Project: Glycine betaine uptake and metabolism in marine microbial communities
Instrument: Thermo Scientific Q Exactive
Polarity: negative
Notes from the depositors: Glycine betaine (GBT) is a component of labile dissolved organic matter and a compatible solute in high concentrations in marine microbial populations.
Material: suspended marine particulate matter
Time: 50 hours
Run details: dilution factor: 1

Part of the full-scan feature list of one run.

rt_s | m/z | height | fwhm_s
899 | 83.024 | 2.1e6 | 4
899 | 145.051 | 1.4e6 | 5
899 | 136.051 | 9.2e5 | 4
899 | 92.024 | 9.1e5 | 4
899 | 65.013 | 7.9e5 | 4
899 | 163.062 | 7.8e5 | 4
899 | 148.051 | 7.6e5 | 5
899 | 68.013 | 7.2e5 | 5
905 | 60.988 | 6.6e6 | 33
905 | 61.001 | 1.3e6 | 28
906 | 60.983 | 1.2e6 | 11
910 | 60.967 | 8.9e5 | 8
916 | 60.983 | 1.3e6 | 18
925 | 61.995 | 8.3e6 | 4
927 | 107.035 | 1.9e6 | 8
931 | 60.983 | 1.3e6 | 18
934 | 116.927 | 1.4e6 | 31
934 | 60.967 | 8.9e5 | 7
937 | 214.071 | 1.5e6 | 709
940 | 90.970 | 1.4e6 | 90
947 | 60.983 | 1.4e6 | 10
951 | 209.009 | 8.2e5 | 11
954 | 61.001 | 1.5e6 | 20
955 | 60.870 | 7.3e5 | 6
957 | 60.983 | 1.5e6 | 6
960 | 65.013 | 1.0e6 | 8
960 | 68.013 | 8.7e5 | 8
960 | 163.062 | 7.5e5 | 8
960 | 92.024 | 7.2e5 | 8
963 | 132.056 | 1.4e6 | 9
963 | 136.051 | 7.7e5 | 8
964 | 106.040 | 8.5e6 | 8
964 | 107.035 | 2.8e6 | 9
964 | 109.040 | 2.7e6 | 8
964 | 83.024 | 2.6e6 | 8
964 | 145.051 | 1.5e6 | 8
964 | 91.029 | 1.4e6 | 9
964 | 148.051 | 1.1e6 | 8
964 | 122.035 | 7.8e5 | 8
966 | 60.983 | 1.4e6 | 10
966 | 90.970 | 1.4e6 | 26
968 | 61.001 | 1.5e6 | 13
969 | 60.996 | 7.8e6 | 89
971 | 61.001 | 1.3e6 | 11
978 | 109.040 | 1.8e6 | 7
978 | 60.870 | 9.1e5 | 14
978 | 68.013 | 7.7e5 | 9
980 | 60.983 | 1.6e6 | 8
983 | 61.001 | 1.5e6 | 12
986 | 106.040 | 6.8e6 | 12
986 | 145.051 | 1.2e6 | 10
987 | 107.035 | 2.6e6 | 8
987 | 60.983 | 1.3e6 | 11
989 | 60.988 | 7.0e6 | 76
989 | 130.040 | 7.3e5 | 9
989 | 171.067 | 7.1e5 | 9
990 | 60.984 | 1.5e6 | 8
992 | 60.870 | 7.6e5 | 10
999 | 106.040 | 8.4e6 | 5
999 | 107.035 | 4.1e6 | 5
999 | 61.001 | 1.5e6 | 15
999 | 145.051 | 1.5e6 | 5
999 | 131.035 | 1.2e6 | 4
999 | 148.051 | 1.1e6 | 4
999 | 120.056 | 8.5e5 | 5
999 | 105.045 | 8.1e5 | 8
999 | 171.067 | 7.8e5 | 5
999 | 118.040 | 7.7e5 | 4
999 | 134.035 | 7.6e5 | 5
999 | 130.040 | 7.6e5 | 5
1010 | 60.870 | 7.5e5 | 27
1015 | 61.001 | 1.4e6 | 8
1016 | 60.988 | 7.4e6 | 66
1025 | 60.983 | 1.4e6 | 25
1025 | 68.013 | 8.6e5 | 6
1030 | 60.870 | 8.4e5 | 6
1032 | 61.000 | 1.6e6 | 54
1034 | 61.001 | 1.3e6 | 8
1038 | 83.024 | 2.7e6 | 4
1038 | 68.013 | 1.2e6 | 4
1038 | 131.035 | 8.5e5 | 6
1038 | 122.035 | 8.4e5 | 4
1039 | 80.964 | 1.1e6 | 133
1044 | 106.040 | 1.2e7 | 10
1044 | 107.035 | 4.3e6 | 10
1044 | 109.040 | 2.9e6 | 10
1044 | 132.056 | 2.5e6 | 10
1044 | 145.051 | 1.9e6 | 10
1044 | 136.051 | 1.2e6 | 10
1044 | 148.051 | 1.2e6 | 10
1044 | 163.062 | 1.1e6 | 10
1044 | 122.035 | 1.1e6 | 10
1044 | 121.051 | 1.1e6 | 10
1044 | 92.024 | 1.0e6 | 9
1044 | 134.035 | 1.0e6 | 10
1044 | 157.051 | 9.8e5 | 11
1044 | 150.066 | 8.1e5 | 11
1044 | 159.067 | 7.9e5 | 10
1044 | 90.009 | 7.7e5 | 10
1045 | 131.035 | 1.4e6 | 10
1045 | 118.040 | 1.0e6 | 10
1045 | 105.045 | 8.5e5 | 10
1046 | 120.056 | 1.1e6 | 10
1046 | 130.040 | 1.1e6 | 10
1046 | 171.067 | 9.6e5 | 10
1046 | 133.051 | 7.7e5 | 10
1048 | 60.983 | 1.6e6 | 19
1050 | 65.013 | 1.4e6 | 6
1051 | 60.967 | 9.6e5 | 4
1053 | 60.870 | 7.5e5 | 14
1058 | 60.983 | 1.4e6 | 8
1062 | 61.001 | 1.6e6 | 16
1066 | 90.970 | 1.6e6 | 179
1066 | 131.035 | 7.2e5 | 5
1068 | 60.996 | 7.9e6 | 56
1068 | 74.993 | 1.8e6 | 197
1068 | 60.983 | 1.6e6 | 27
1070 | 60.967 | 7.3e5 | 4
1074 | 61.987 | 1.5e6 | 17
1075 | 60.983 | 1.5e6 | 6
1079 | 60.870 | 7.3e5 | 12
1088 | 60.983 | 1.5e6 | 7
1093 | 60.983 | 1.5e6 | 16
1096 | 107.035 | 2.0e6 | 7
1096 | 66.009 | 8.8e5 | 7
1098 | 163.062 | 8.3e5 | 9
1098 | 122.035 | 8.2e5 | 8
1104 | 60.870 | 7.8e5 | 14
1106 | 136.051 | 1.3e6 | 8
1109 | 83.024 | 3.3e6 | 7
1109 | 109.040 | 3.3e6 | 8
1109 | 65.013 | 2.2e6 | 4
1109 | 68.013 | 1.2e6 | 17
1109 | 92.024 | 1.1e6 | 17
1109 | 66.009 | 9.4e5 | 7
1109 | 82.029 | 8.8e5 | 7
1110 | 107.035 | 3.0e6 | 8
1110 | 145.051 | 1.3e6 | 4
1110 | 148.051 | 1.0e6 | 8
1110 | 131.035 | 8.4e5 | 4
1112 | 61.115 | 8.4e5 | 10
1114 | 60.988 | 7.7e6 | 82
1114 | 60.983 | 1.7e6 | 19
1114 | 61.001 | 1.7e6 | 24
1119 | 68.013 | 1.1e6 | 7
1120 | 145.051 | 1.1e6 | 7
1120 | 131.035 | 9.1e5 | 6
1121 | 118.040 | 8.2e5 | 5
1127 | 82.029 | 7.1e5 | 8
1131 | 60.983 | 1.4e6 | 12
1137 | 60.983 | 1.4e6 | 8
1142 | 60.984 | 1.6e6 | 7
1143 | 68.013 | 1.3e6 | 7
1143 | 82.029 | 9.4e5 | 8
1147 | 60.967 | 8.2e5 | 9
1147 | 61.017 | 8.2e5 | 14
1150 | 60.983 | 1.3e6 | 13
1152 | 106.040 | 1.1e7 | 8
1152 | 107.035 | 4.3e6 | 8
1152 | 109.040 | 3.2e6 | 8
1152 | 132.056 | 2.6e6 | 7
1152 | 91.029 | 1.7e6 | 8
1152 | 148.051 | 1.3e6 | 8
1152 | 92.024 | 1.2e6 | 8
1152 | 122.035 | 1.2e6 | 8
1152 | 121.051 | 1.1e6 | 7
1152 | 136.051 | 1.1e6 | 11
1152 | 120.056 | 9.7e5 | 8
1152 | 157.051 | 9.6e5 | 4
1152 | 118.040 | 8.4e5 | 6
1153 | 83.024 | 2.7e6 | 8
1153 | 65.013 | 1.8e6 | 7
1153 | 66.009 | 9.7e5 | 6
1153 | 134.035 | 7.9e5 | 8
1159 | 171.067 | 7.3e5 | 12
1160 | 60.983 | 1.3e6 | 10
1162 | 60.967 | 8.9e5 | 6
1164 | 131.035 | 8.7e5 | 7
1166 | 60.983 | 1.1e6 | 6
1166 | 60.870 | 7.8e5 | 14
1167 | 61.001 | 1.4e6 | 15
1172 | 83.024 | 2.0e6 | 10
1173 | 130.040 | 7.5e5 | 13
1175 | 60.870 | 8.1e5 | 8
1180 | 61.001 | 1.6e6 | 8
1180 | 83.024 | 2.2e6 | 5
1180 | 90.970 | 1.7e6 | 54
1180 | 60.983 | 1.5e6 | 21
1180 | 60.870 | 7.4e5 | 7
1182 | 61.017 | 9.7e5 | 5
1186 | 60.983 | 1.3e6 | 15
1193 | 60.988 | 8.1e6 | 33
1193 | 109.040 | 2.4e6 | 22
1193 | 131.035 | 9.4e5 | 7
1194 | 74.993 | 2.0e6 | 115
1195 | 60.982 | 1.0e6 | 6
1196 | 80.964 | 1.0e6 | 140
1200 | 60.983 | 1.6e6 | 10
1206 | 61.000 | 1.5e6 | 13
1207 | 90.970 | 1.7e6 | 27
1209 | 60.983 | 1.4e6 | 5
1216 | 83.024 | 3.2e6 | 8
1216 | 68.013 | 1.4e6 | 6
1216 | 82.029 | 9.8e5 | 8
1217 | 109.040 | 3.3e6 | 15
1218 | 91.029 | 1.6e6 | 10
1218 | 131.035 | 9.9e5 | 8
1218 | 120.056 | 9.5e5 | 7
1219 | 60.983 | 1.3e6 | 5
1222 | 60.983 | 1.3e6 | 8
1222 | 60.870 | 8.2e5 | 12
1224 | 60.988 | 7.9e6 | 5
1225 | 61.000 | 1.6e6 | 23
1226 | 60.983 | 9.4e5 | 4
1228 | 107.035 | 3.3e6 | 16
1228 | 132.056 | 2.0e6 | 16
1228 | 145.051 | 1.4e6 | 15
1228 | 122.035 | 9.9e5 | 15
1228 | 131.035 | 8.4e5 | 9
1228 | 118.040 | 7.8e5 | 9
1228 | 121.051 | 7.5e5 | 16
1231 | 61.000 | 1.5e6 | 35
1232 | 65.013 | 2.0e6 | 5
1233 | 60.988 | 6.6e6 | 4
1235 | 60.983 | 1.5e6 | 14
1235 | 61.017 | 8.3e5 | 8
1242 | 90.970 | 1.8e6 | 34
1246 | 60.983 | 1.5e6 | 11
1247 | 60.996 | 7.6e6 | 15
1248 | 83.024 | 2.7e6 | 29
1250 | 60.983 | 1.4e6 | 5
1253 | 60.988 | 7.0e6 | 9
1256 | 60.983 | 1.6e6 | 16
1256 | 61.115 | 7.6e5 | 7
1256 | 60.870 | 7.2e5 | 9
1261 | 83.024 | 1.6e6 | 4
1261 | 61.000 | 1.4e6 | 26
1263 | 60.996 | 7.2e6 | 10
1267 | 60.988 | 7.2e6 | 7
1267 | 90.970 | 1.8e6 | 29
1271 | 74.993 | 2.0e6 | 86
1271 | 60.967 | 7.5e5 | 8
1273 | 122.035 | 9.2e5 | 15
1274 | 109.040 | 3.1e6 | 21
1274 | 60.983 | 1.6e6 | 25
1277 | 83.024 | 3.1e6 | 18
1278 | 61.115 | 8.6e5 | 7
1278 | 60.870 | 8.5e5 | 5
1282 | 60.987 | 6.5e6 | 3
1283 | 61.000 | 9.9e5 | 15
1284 | 60.988 | 7.9e6 | 9
1287 | 60.008 | 2.0e6 | 418
1288 | 163.062 | 1.2e6 | 12
1288 | 130.040 | 9.6e5 | 4
1290 | 100.985 | 9.3e5 | 17
1294 | 66.009 | 4.4e6 | 4
1294 | 94.004 | 1.9e6 | 4
